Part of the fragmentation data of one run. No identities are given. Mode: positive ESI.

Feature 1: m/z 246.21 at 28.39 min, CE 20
mz <- c(246.21, 88.08)
intensity <- c(100, 27)

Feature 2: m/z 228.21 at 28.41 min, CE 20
mz <- c(95.09, 109.11, 67.06, 81.07, 175.15, 69.07, 83.09, 97.11)
intensity <- c(100, 41, 37, 28, 17, 17, 15, 13)

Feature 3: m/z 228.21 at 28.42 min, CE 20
mz <- c(95.09, 109.11, 67.06, 81.07, 83.09, 175.15, 69.07, 97.11)
intensity <- c(100, 63, 48, 47, 44, 22, 22, 20)

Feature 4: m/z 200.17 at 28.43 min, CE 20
mz <- c(81.07)
intensity <- c(100)

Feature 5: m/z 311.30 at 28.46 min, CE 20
mz <- c(91.06)
intensity <- c(100)

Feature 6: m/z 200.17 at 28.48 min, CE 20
mz <- c(95.09)
intensity <- c(100)

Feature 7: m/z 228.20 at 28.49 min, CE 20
mz <- c(95.09, 81.07, 109.11, 67.06, 83.09, 97.11, 69.07, 175.15)
intensity <- c(100, 80, 59, 59, 43, 36, 24, 20)

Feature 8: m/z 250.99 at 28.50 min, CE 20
mz <- c(223.98, 241.99, 250.99)
intensity <- c(100, 96, 70)

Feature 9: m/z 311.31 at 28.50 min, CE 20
mz <- c(311.21, 91.06)
intensity <- c(100, 82)

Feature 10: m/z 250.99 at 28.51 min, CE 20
mz <- c(223.98, 241.99, 196.97)
intensity <- c(100, 79, 48)

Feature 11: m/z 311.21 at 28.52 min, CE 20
mz <- c(311.21, 91.06, 223.12)
intensity <- c(100, 69, 46)

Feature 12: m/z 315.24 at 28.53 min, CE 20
mz <- c(315.24, 91.06, 193.13, 297.29, 81.07)
intensity <- c(100, 64, 55, 48, 43)

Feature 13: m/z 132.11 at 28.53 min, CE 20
mz <- c(73.07)
intensity <- c(100)

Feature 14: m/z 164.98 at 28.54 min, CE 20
mz <- c(101.95)
intensity <- c(100)

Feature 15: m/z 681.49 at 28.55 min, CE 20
mz <- c(663.46, 664.47, 607.40)
intensity <- c(100, 41, 24)

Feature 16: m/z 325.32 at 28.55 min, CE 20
mz <- c(311.30)
intensity <- c(100)

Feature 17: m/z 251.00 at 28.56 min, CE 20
mz <- c(241.99, 223.98, 250.99)
intensity <- c(100, 94, 54)

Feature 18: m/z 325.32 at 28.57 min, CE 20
mz <- c(311.30)
intensity <- c(100)

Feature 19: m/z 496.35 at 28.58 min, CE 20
mz <- c(496.35, 184.08, 104.11)
intensity <- c(100, 77, 55)

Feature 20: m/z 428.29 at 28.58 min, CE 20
mz <- c(393.25, 313.28, 155.02, 394.25)
intensity <- c(100, 84, 54, 27)

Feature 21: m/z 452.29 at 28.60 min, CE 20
mz <- c(337.28, 155.01, 339.30, 419.26, 263.24, 417.24)
intensity <- c(100, 94, 65, 65, 58, 56)

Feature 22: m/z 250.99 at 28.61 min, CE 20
mz <- c(241.99, 223.98, 196.97, 250.99)
intensity <- c(100, 99, 65, 50)

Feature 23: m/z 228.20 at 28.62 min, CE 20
mz <- c(95.09, 109.11, 67.06, 83.09, 81.07)
intensity <- c(100, 66, 59, 48, 46)

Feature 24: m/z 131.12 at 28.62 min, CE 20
mz <- c(73.07)
intensity <- c(100)

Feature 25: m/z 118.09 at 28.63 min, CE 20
mz <- c(72.08)
intensity <- c(100)

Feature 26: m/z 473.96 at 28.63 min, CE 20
mz <- c(361.28)
intensity <- c(100)

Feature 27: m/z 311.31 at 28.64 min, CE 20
mz <- c(311.21, 91.06)
intensity <- c(100, 62)

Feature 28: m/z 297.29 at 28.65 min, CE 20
mz <- c(95.09)
intensity <- c(100)

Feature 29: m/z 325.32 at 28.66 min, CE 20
mz <- c(311.30)
intensity <- c(100)

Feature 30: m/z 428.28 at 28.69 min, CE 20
mz <- c(393.25, 313.28, 155.02, 394.25)
intensity <- c(100, 82, 44, 24)

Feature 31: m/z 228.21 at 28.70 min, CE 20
mz <- c(95.09, 109.11, 67.06, 81.07)
intensity <- c(100, 43, 40, 37)

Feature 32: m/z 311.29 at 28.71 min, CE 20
mz <- c(311.21, 91.06)
intensity <- c(100, 97)

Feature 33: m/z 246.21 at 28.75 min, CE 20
mz <- c(246.21)
intensity <- c(100)

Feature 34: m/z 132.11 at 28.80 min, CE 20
mz <- c(73.07)
intensity <- c(100)

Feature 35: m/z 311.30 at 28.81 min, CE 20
mz <- c(311.21, 91.06, 250.99)
intensity <- c(100, 86, 48)

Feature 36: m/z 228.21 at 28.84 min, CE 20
mz <- c(95.09, 69.07, 109.11, 81.07)
intensity <- c(100, 76, 72, 68)

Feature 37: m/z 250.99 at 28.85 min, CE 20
mz <- c(223.98, 196.97, 241.99)
intensity <- c(100, 82, 75)

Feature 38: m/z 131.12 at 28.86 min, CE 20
mz <- c(73.07)
intensity <- c(100)

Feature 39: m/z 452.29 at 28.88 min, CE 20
mz <- c(337.28, 417.25, 155.02, 339.29, 419.26, 263.24)
intensity <- c(100, 91, 67, 53, 53, 46)

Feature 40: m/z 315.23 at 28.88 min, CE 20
mz <- c(315.24, 91.06)
intensity <- c(100, 51)

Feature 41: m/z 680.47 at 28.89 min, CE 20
mz <- c(663.46, 664.46, 607.40)
intensity <- c(100, 41, 20)

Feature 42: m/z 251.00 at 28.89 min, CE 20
mz <- c(223.98, 241.99, 250.99)
intensity <- c(100, 79, 48)

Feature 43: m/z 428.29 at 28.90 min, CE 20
mz <- c(313.28, 393.25, 155.02, 394.25, 119.09, 98.99)
intensity <- c(100, 95, 66, 31, 28, 27)

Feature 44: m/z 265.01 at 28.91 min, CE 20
mz <- c(250.99, 223.98, 241.99)
intensity <- c(100, 56, 53)

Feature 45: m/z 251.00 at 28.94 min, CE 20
mz <- c(241.99, 223.98, 196.97)
intensity <- c(100, 79, 75)

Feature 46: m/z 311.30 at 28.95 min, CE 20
mz <- c(91.06, 250.99)
intensity <- c(100, 62)

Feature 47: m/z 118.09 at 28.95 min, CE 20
mz <- c(72.08)
intensity <- c(100)

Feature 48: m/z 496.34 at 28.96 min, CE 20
mz <- c(496.35, 104.11, 184.08)
intensity <- c(100, 48, 47)

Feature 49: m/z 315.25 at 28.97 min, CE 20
mz <- c(315.24, 91.06)
intensity <- c(100, 74)

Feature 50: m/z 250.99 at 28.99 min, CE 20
mz <- c(223.98, 241.99, 250.99, 196.97)
intensity <- c(100, 82, 62, 43)

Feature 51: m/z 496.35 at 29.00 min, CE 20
mz <- c(496.35, 184.08, 104.11)
intensity <- c(100, 69, 41)

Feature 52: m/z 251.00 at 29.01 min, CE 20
mz <- c(223.98, 250.99, 242.00, 196.97)
intensity <- c(100, 62, 58, 44)

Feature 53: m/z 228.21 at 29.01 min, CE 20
mz <- c(95.09, 109.11, 81.07)
intensity <- c(100, 43, 43)

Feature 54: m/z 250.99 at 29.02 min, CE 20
mz <- c(223.98, 241.99, 196.97, 250.99)
intensity <- c(100, 64, 52, 36)

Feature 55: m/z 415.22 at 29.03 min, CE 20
mz <- c(119.09)
intensity <- c(100)

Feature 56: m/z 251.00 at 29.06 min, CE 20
mz <- c(223.98, 241.99)
intensity <- c(100, 46)

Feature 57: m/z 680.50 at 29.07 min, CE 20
mz <- c(663.46, 664.47, 607.40)
intensity <- c(100, 44, 23)

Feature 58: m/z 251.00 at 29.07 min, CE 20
mz <- c(223.98, 196.97, 241.99, 250.99)
intensity <- c(100, 72, 58, 44)

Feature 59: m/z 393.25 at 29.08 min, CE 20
mz <- c(149.03)
intensity <- c(100)

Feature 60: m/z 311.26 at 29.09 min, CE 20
mz <- c(91.06, 311.21)
intensity <- c(100, 59)

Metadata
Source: Homo sapiens
MS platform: Bruker Impact II QqTOF
This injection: method: HILIC; SeQuant ZIC-pHILIC Column; Bruker Impact II QqTOF; clinical group: compensated NAFLD-related cirrhosis; material: serum; chromatography: HILIC; SeQuant ZIC-pHILIC Column
Study: Cirrhosis-related metabolomics study
